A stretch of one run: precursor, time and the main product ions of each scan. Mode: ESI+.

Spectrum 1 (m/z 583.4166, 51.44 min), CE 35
+++ (25-100%): m/z 491.441	565.320
++ (5-25%): m/z 207.189	209.186	221.246	233.223	235.270	259.193	287.008	299.311	345.334	349.382	359.307	375.403	377.281	385.404	415.335	425.387	443.480	509.362	541.419	547.431

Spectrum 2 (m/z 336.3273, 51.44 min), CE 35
+++ (25-100%): m/z 301.317	319.205
++ (5-25%): m/z 226.259	240.285
+ (0-5%): m/z 121.118	122.997	135.160	156.171	163.053	170.204	175.184	177.206	198.232	203.106	205.212	210.134	212.238	224.180	235.216	238.244	266.180	280.336

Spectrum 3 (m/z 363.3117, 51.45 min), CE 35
+++ (25-100%): m/z 195.082
++ (5-25%): m/z 133.134	151.135	177.113	257.061
+ (0-5%): m/z 111.102	169.083	213.264	275.322	301.130	319.188	345.246

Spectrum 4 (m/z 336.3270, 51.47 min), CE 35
+++ (25-100%): m/z 301.346	319.229
++ (5-25%): m/z 212.195	226.253	240.215	252.292	266.218	267.209	302.369	320.366
+ (0-5%): m/z 106.063	135.084	156.156	170.188	184.222	198.172	210.247	235.181	238.149	263.163	277.198	280.334

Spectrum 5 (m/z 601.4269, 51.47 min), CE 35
+++ (25-100%): m/z 509.521	582.673	583.464
++ (5-25%): m/z 209.261	221.094	393.471	425.389	491.481	508.781	527.427	565.399
+ (0-5%): m/z 207.216	223.208	286.346	287.344	301.230	375.426	377.381	417.346	421.413	543.437	581.520

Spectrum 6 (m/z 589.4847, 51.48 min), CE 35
+++ (25-100%): m/z 497.475	571.401
++ (5-25%): m/z 477.407	479.523	491.441	505.459	515.502
+ (0-5%): m/z 311.349	335.294	337.315	339.396	359.385	363.395	403.459	413.402	417.439	463.449	473.428	487.285	519.556	533.390	553.648

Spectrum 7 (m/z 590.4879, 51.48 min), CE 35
+++ (25-100%): m/z 573.436	574.466
++ (5-25%): m/z 479.395	480.407	493.411	494.564	499.473	500.458	507.456	517.490	518.552	533.355
+ (0-5%): m/z 419.511	465.409	481.511	482.533	492.501	498.530	508.353	522.407	536.468	556.399

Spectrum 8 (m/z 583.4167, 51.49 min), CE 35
+++ (25-100%): m/z 221.087	491.498	565.299
++ (5-25%): m/z 209.207	233.195	359.356	361.328	363.320	364.379	375.319	377.272	385.377	403.455	415.287	417.248	425.387	443.321	477.350	490.831	509.329	527.248	547.400

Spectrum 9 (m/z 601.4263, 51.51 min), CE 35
+++ (25-100%): m/z 509.389	581.483	582.575	583.358
++ (5-25%): m/z 221.131	223.273	287.287	301.284	393.312	419.251	491.316	507.478	508.522	510.491	565.490	584.410
+ (0-5%): m/z 299.239	313.331	391.318	427.359	430.410	520.406

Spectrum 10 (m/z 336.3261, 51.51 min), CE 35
+++ (25-100%): m/z 301.309	319.283
++ (5-25%): m/z 212.173	226.279
+ (0-5%): m/z 109.139	123.156	137.178	142.136	149.149	156.086	177.189	179.126	191.184	196.198	198.177	203.238	205.173	207.089	219.146	235.227	238.292	252.277

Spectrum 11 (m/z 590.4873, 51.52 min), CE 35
+++ (25-100%): m/z 500.559	573.498	574.434
++ (5-25%): m/z 479.430	480.463	493.403	494.461	499.530	507.457	508.481	517.461	518.472	533.337
+ (0-5%): m/z 478.494	481.466	482.419	492.397	498.566	535.498	536.487	555.305	556.501

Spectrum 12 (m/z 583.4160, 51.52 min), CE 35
+++ (25-100%): m/z 491.382	565.361
++ (5-25%): m/z 195.228	207.186	221.084	223.222	233.048	261.219	299.186	349.209	363.204	375.274	377.191	383.279	403.196	425.399	429.424	443.458	547.603
+ (0-5%): m/z 301.294	385.381	415.484

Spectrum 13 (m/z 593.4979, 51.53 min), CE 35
+++ (25-100%): m/z 574.461	575.466
++ (5-25%): m/z 480.424	494.478	499.523	500.500	501.482	508.460	518.522	519.487	533.300	534.402
+ (0-5%): m/z 479.585	481.482	482.477	483.418	493.406	495.578	509.501	517.328	537.544	557.593

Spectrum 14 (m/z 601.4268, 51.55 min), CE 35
+++ (25-100%): m/z 221.116	491.457	509.396	581.414	582.845	583.532
++ (5-25%): m/z 209.221	223.255	287.286	299.258	301.282	375.388	387.428	391.477	393.326	419.324	506.925	507.537	508.395	510.424	565.441	584.408

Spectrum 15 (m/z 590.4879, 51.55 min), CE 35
+++ (25-100%): m/z 573.499	574.467
++ (5-25%): m/z 479.380	480.408	493.374	494.517	499.473	500.468	507.435	517.534	518.493	533.349
+ (0-5%): m/z 465.407	478.427	481.465	482.533	492.283	498.662	508.364	534.711	535.542	556.519

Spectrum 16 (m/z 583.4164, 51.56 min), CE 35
+++ (25-100%): m/z 221.189	491.387	565.310
++ (5-25%): m/z 223.217	247.234	259.192	261.282	275.228	283.224	349.244	375.257	377.362	385.346	391.333	415.312	425.315	429.348	443.165	477.466	509.192	527.506	547.542

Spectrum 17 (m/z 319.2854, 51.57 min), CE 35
+++ (25-100%): m/z 133.131	151.006
++ (5-25%): m/z 257.057	301.243
+ (0-5%): m/z 95.118	107.123	109.110	135.164	175.079	235.182	263.254

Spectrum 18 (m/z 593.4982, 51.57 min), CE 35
+++ (25-100%): m/z 574.498	575.441
++ (5-25%): m/z 479.232	480.432	481.480	494.501	495.506	500.513	501.494	508.394	509.444	518.463	519.454	533.343	534.316
+ (0-5%): m/z 465.490	482.563	483.493	493.491	499.404	517.585	557.528

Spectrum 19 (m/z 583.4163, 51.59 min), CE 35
+++ (25-100%): m/z 221.143	491.420	565.367
++ (5-25%): m/z 209.261	223.178	235.216	247.249	287.346	311.037	351.266	363.357	375.352	377.370	385.277	415.145	425.364	443.430	490.601	492.381	547.475	564.660	566.373

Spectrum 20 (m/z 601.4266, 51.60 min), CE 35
+++ (25-100%): m/z 221.161	509.358	583.357
++ (5-25%): m/z 209.109	223.283	375.348	393.263	491.425	508.616	565.322	582.575
+ (0-5%): m/z 195.192	203.197	247.191	249.239	275.307	287.324	301.300	421.301	431.269	527.345	581.253

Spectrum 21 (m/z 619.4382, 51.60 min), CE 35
+++ (25-100%): m/z 526.535	527.386	600.713	601.405
++ (5-25%): m/z 197.240	209.076	221.194	225.147	299.300	352.280	353.339	393.213	437.323	525.206	538.431	539.367	582.711	583.438	599.522
+ (0-5%): m/z 365.280	366.339	565.477

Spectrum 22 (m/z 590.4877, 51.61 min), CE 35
+++ (25-100%): m/z 573.495	574.445
++ (5-25%): m/z 479.463	480.469	482.511	492.563	493.431	494.448	499.477	500.470	517.678	518.465	533.348
+ (0-5%): m/z 465.485	478.436	481.502	498.428	507.448	508.390	534.454	536.562	556.599

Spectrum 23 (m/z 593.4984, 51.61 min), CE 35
+++ (25-100%): m/z 574.441	575.495
++ (5-25%): m/z 480.513	481.471	493.430	494.451	495.381	500.509	501.485	518.458	519.504	533.323	534.421
+ (0-5%): m/z 340.391	477.288	479.416	482.414	483.502	508.452	509.460	523.500	557.464

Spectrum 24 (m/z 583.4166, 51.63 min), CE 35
+++ (25-100%): m/z 377.299	491.420	565.391
++ (5-25%): m/z 195.230	209.183	221.177	233.253	349.227	351.250	363.262	375.292	385.314	425.331	429.084	443.386	473.278	477.251	490.314	492.397	547.466	564.659	566.402

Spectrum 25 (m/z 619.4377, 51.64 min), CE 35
+++ (25-100%): m/z 527.396	583.264	600.544	601.391
++ (5-25%): m/z 221.186	223.168	352.322	366.220	391.404	431.308	437.271	525.536	526.590	539.430	599.397
+ (0-5%): m/z 209.090	225.171	251.006	353.257	393.330	513.433	538.495

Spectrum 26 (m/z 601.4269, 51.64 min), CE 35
+++ (25-100%): m/z 509.390	582.722	583.467
++ (5-25%): m/z 209.226	221.179	393.408	491.379	508.496	565.409
+ (0-5%): m/z 247.195	261.223	286.264	287.292	301.349	367.368	375.354	377.233	391.386	425.280	445.404	507.447	581.518

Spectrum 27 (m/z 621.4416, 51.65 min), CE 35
+++ (25-100%): m/z 529.354	602.799	603.459
++ (5-25%): m/z 223.117	366.260	463.148	515.367	527.163	528.412	541.433	583.309	584.770	585.486	601.371
+ (0-5%): m/z 197.198	287.245	381.273	393.424	433.401	547.547	561.329	565.379

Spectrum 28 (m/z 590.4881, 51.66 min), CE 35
+++ (25-100%): m/z 574.481
++ (5-25%): m/z 480.455	493.447	494.443	499.656	500.547	518.537	533.326	573.409
+ (0-5%): m/z 476.400	478.361	479.407	481.539	482.568	498.659	507.524	508.428	517.410	522.440	535.634	536.340	556.602

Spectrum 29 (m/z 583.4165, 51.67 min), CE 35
+++ (25-100%): m/z 221.197	377.273	491.388	564.824	565.475
++ (5-25%): m/z 209.265	233.152	273.287	299.183	311.209	351.241	361.362	363.249	365.421	371.223	415.341	425.354	443.261	490.411	492.419	547.550	566.466

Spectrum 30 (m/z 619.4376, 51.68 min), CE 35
+++ (25-100%): m/z 527.422	600.427	601.455
++ (5-25%): m/z 221.183	223.221	353.333	393.253	431.389	437.406	526.318	538.431	539.317	582.846	583.483	599.312
+ (0-5%): m/z 209.263	225.218	287.343	300.691	352.318	513.390	525.405

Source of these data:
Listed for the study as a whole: Physcomitrium patens, blank sample
Mass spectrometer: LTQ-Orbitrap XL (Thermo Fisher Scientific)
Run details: organism: Physcomitrium patens; treatment: 18O treatment; strain: Gransden; tissue: gametophore
Data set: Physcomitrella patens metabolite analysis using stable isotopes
